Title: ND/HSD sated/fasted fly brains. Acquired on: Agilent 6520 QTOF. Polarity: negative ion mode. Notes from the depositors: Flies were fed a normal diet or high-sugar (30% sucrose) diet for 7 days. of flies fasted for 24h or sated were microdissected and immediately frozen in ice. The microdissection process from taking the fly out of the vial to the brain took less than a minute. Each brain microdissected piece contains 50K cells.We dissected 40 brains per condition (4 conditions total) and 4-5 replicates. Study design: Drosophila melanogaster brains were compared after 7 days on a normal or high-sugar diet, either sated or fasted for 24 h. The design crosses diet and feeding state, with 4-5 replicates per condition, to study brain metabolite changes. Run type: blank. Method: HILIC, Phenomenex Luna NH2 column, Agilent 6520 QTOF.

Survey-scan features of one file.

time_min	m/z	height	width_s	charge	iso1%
26.84	593.777	6.2e2	17	-	-
26.85	614.779	5.6e2	4	-	-
26.85	235.923	5.5e2	10	-	-
26.87	521.983	6.9e2	8	-	-
26.87	390.815	5.7e2	24	-	-
26.87	390.869	5.3e2	19	-	-
26.89	597.821	7.8e2	33	-	-
26.89	348.856	5.5e2	6	-	-
26.90	317.891	8.0e2	54	-	-
26.90	516.798	8.0e2	7	-	-
26.92	196.909	1.1e3	10	-	-
26.92	194.902	7.5e2	10	-	-
26.92	701.793	7.0e2	9	-	-
26.92	613.785	7.0e2	58	-	-
26.92	254.955	6.7e2	10	-	-
26.92	839.743	5.2e2	58	-	-
26.92	356.849	5.1e2	15	-	-
26.94	983.998	8.7e2	21	-	-
26.94	253.019	8.6e2	7	-	-
26.94	337.065	7.5e2	16	-	-
26.94	295.885	6.8e2	11	-	-
26.94	543.845	5.4e2	7	-	-
26.94	614.789	5.3e2	7	-	-
26.95	521.979	7.3e2	26	-	-
26.95	742.751	7.0e2	32	-	-
26.97	699.799	9.9e2	57	-	-
26.97	942.713	5.8e2	79	1	53
26.97	397.043	5.5e2	21	-	-
26.97	659.785	5.3e2	29	-	-
27.00	804.765	8.3e2	17	-	-
27.02	683.790	1.1e3	38	-	-
27.02	442.017	1.0e3	26	-	-
27.02	623.821	8.5e2	76	-	-
27.02	372.965	5.8e2	19	-	-
27.02	340.892	5.1e2	12	-	-
27.04	595.807	9.5e2	14	-	-
27.04	562.834	5.5e2	11	-	-
27.05	330.909	1.2e3	36	-	-
27.05	253.022	9.1e2	56	-	-
27.05	272.883	8.7e2	12	-	-
27.05	295.890	7.3e2	22	-	-
27.05	296.880	6.0e2	15	-	-
27.05	200.003	5.5e2	4	-	-
27.07	332.903	8.4e2	8	-	-
27.07	175.958	7.1e2	23	-	-
27.07	434.968	5.8e2	25	-	-
27.07	283.263	5.3e2	16	-	-
27.07	134.975	5.2e2	13	-	-
27.09	312.982	9.7e2	5	-	-
27.09	701.800	8.2e2	37	-	-
27.09	726.788	8.1e2	180	-	-
27.09	319.886	8.0e2	41	-	-
27.09	786.756	7.9e2	64	1	55
27.09	604.812	7.9e2	20	-	-
27.09	340.897	6.2e2	12	-	-
27.09	521.985	6.2e2	9	-	-
27.09	778.776	5.1e2	43	-	-
27.10	114.927	8.7e2	48	-	-
27.10	317.895	8.6e2	9	-	-
27.10	356.996	8.2e2	21	-	-
27.10	198.954	8.2e2	20	-	-
27.10	624.819	6.0e2	56	-	-
27.10	254.960	5.5e2	8	-	-
27.12	226.010	8.4e2	13	-	-
27.12	864.740	8.2e2	85	1	66
27.12	362.899	6.7e2	32	-	-
27.12	674.801	6.0e2	9	-	-
27.12	882.746	5.3e2	46	1	64
27.14	254.907	9.4e2	5	-	-
27.14	207.001	7.8e2	9	-	-
27.14	330.847	6.9e2	20	-	-
27.14	543.845	6.1e2	13	-	-
27.14	459.836	5.8e2	8	-	-
27.14	320.887	5.6e2	28	-	-
27.15	312.987	1.1e3	26	-	-
27.15	287.913	8.9e2	34	-	-
27.15	550.765	7.3e2	53	-	-
27.17	314.904	1.2e3	13	-	-
27.17	138.937	1.1e3	46	-	-
27.17	276.927	9.7e2	14	-	-
27.17	276.877	7.7e2	11	-	-
27.17	491.806	7.0e2	31	-	-
27.17	559.809	6.6e2	65	-	-
27.17	192.070	5.9e2	61	-	-
27.17	805.771	5.5e2	34	-	-
27.17	659.789	5.3e2	21	-	-
27.17	417.871	5.3e2	12	-	-
27.19	315.025	9.4e2	6	-	-
27.19	733.766	5.5e2	18	-	-
27.20	551.821	7.2e2	13	-	-
27.20	381.905	6.6e2	51	-	-
27.20	175.960	5.8e2	8	-	-
27.20	503.840	5.1e2	11	-	-
27.20	432.263	5.1e2	31	-	-
27.22	374.853	1.1e3	62	-	-
27.22	595.798	9.1e2	10	-	-
27.22	285.100	8.3e2	15	-	-
27.22	807.991	5.9e2	8	-	-
27.24	561.810	1.1e3	17	-	-
27.24	285.048	1.1e3	38	-	-
27.24	345.010	5.5e2	39	-	-
27.24	98.952	5.1e2	72	-	-
27.25	461.300	5.1e2	27	-	-
27.27	225.510	1.0e3	18	-	-
27.27	492.800	6.1e2	23	-	-
27.29	168.965	7.7e2	35	-	-
27.29	459.831	6.8e2	59	-	-
27.29	193.055	6.0e2	17	-	-
27.29	672.751	5.8e2	11	-	-
27.29	115.077	5.6e2	13	-	-
27.30	560.810	1.2e3	28	-	-
27.30	1030.005	7.0e2	11	-	-
27.30	438.878	6.1e2	7	-	-
27.30	320.886	6.0e2	12	-	-
27.30	209.934	6.0e2	10	-	-
27.32	330.987	8.0e2	11	-	-
27.32	337.066	8.0e2	16	-	-
27.32	598.823	7.9e2	40	-	-
27.32	597.813	7.7e2	9	-	-
27.32	175.957	6.7e2	11	-	-
27.32	373.866	6.5e2	20	-	-
27.32	706.991	5.4e2	34	-	-
27.34	254.908	8.6e2	7	-	-
27.34	762.765	6.5e2	93	-	-
27.34	604.807	6.4e2	13	-	-
27.34	397.041	6.0e2	29	-	-
27.34	690.765	6.0e2	69	-	-
27.34	235.922	5.4e2	15	-	-
27.34	538.800	5.4e2	39	-	-
27.35	452.824	5.6e2	11	-	-
27.35	494.963	5.1e2	11	-	-
27.37	416.269	1.1e3	31	-	-
27.37	337.060	9.2e2	11	-	-
27.37	276.878	8.9e2	22	-	-
27.37	551.813	6.6e2	16	-	-
27.37	742.758	5.2e2	67	-	-
27.39	432.836	7.3e2	22	-	-
27.39	630.794	6.8e2	22	-	-
27.39	199.169	6.1e2	18	-	-
27.39	390.813	5.1e2	4	-	-
27.40	157.124	1.2e3	30	-	-
27.40	521.847	8.1e2	39	-	-
27.40	516.825	6.9e2	7	-	-
27.40	209.066	6.1e2	31	-	-
27.40	330.848	5.8e2	18	-	-
27.42	270.934	9.0e2	11	-	-
27.42	478.835	8.7e2	23	-	-
27.42	702.797	5.8e2	21	-	-
27.42	350.914	5.7e2	28	-	-
27.44	908.051	9.4e2	5	-	-
27.44	1062.015	7.9e2	5	-	-
27.44	881.023	7.1e2	11	-	-
27.44	1031.981	6.7e2	7	-	-
27.44	794.010	5.9e2	10	-	-
27.44	562.834	5.7e2	14	-	-
27.44	780.021	5.4e2	14	-	-
27.45	597.821	7.5e2	20	-	-
27.45	630.789	6.4e2	8	1	55
27.45	785.764	5.5e2	17	-	-
27.47	674.793	7.4e2	30	-	-
27.47	227.202	6.5e2	7	-	-
27.49	293.178	8.9e2	33	-	-
27.49	400.862	8.4e2	65	-	-
27.50	521.851	6.7e2	5	-	-
27.50	166.024	6.1e2	4	-	-
27.52	293.175	9.8e2	10	-	-
27.54	208.070	1.2e3	40	-	-
27.54	122.033	9.1e2	41	-	-
27.54	630.794	8.5e2	62	-	-
27.54	177.040	8.4e2	16	-	-
27.54	225.514	6.3e2	7	-	-
27.54	150.942	6.0e2	14	-	-
27.55	254.906	1.1e3	14	-	-
27.55	581.808	8.2e2	13	-	-
27.55	416.267	8.1e2	28	-	-
27.57	537.807	1.2e3	34	-	-
27.57	173.076	1.2e3	35	-	-
27.57	683.792	9.0e2	48	-	-
27.57	434.970	7.1e2	27	-	-
27.57	94.981	7.0e2	31	-	-
27.57	319.891	6.8e2	26	-	-
27.59	339.896	1.1e3	16	-	-
27.59	287.910	9.6e2	17	-	-
27.59	786.766	6.5e2	5	-	-
27.59	538.950	6.3e2	34	-	-
27.59	690.761	5.9e2	36	-	-
27.59	672.747	5.9e2	9	-	-
27.60	356.995	1.0e3	46	-	-
27.60	382.904	5.3e2	13	-	-
27.60	787.755	5.1e2	13	-	-
27.62	658.792	9.9e2	110	-	-
27.62	551.819	8.3e2	27	-	-
27.62	330.982	6.0e2	25	-	-
27.62	343.994	5.3e2	7	-	-
27.64	807.986	7.5e2	12	-	-
27.64	812.747	5.8e2	34	-	-
27.64	881.018	5.8e2	8	-	-
27.64	606.001	5.2e2	9	-	-
27.65	736.761	5.2e2	9	-	-
27.67	684.788	7.0e2	64	-	-
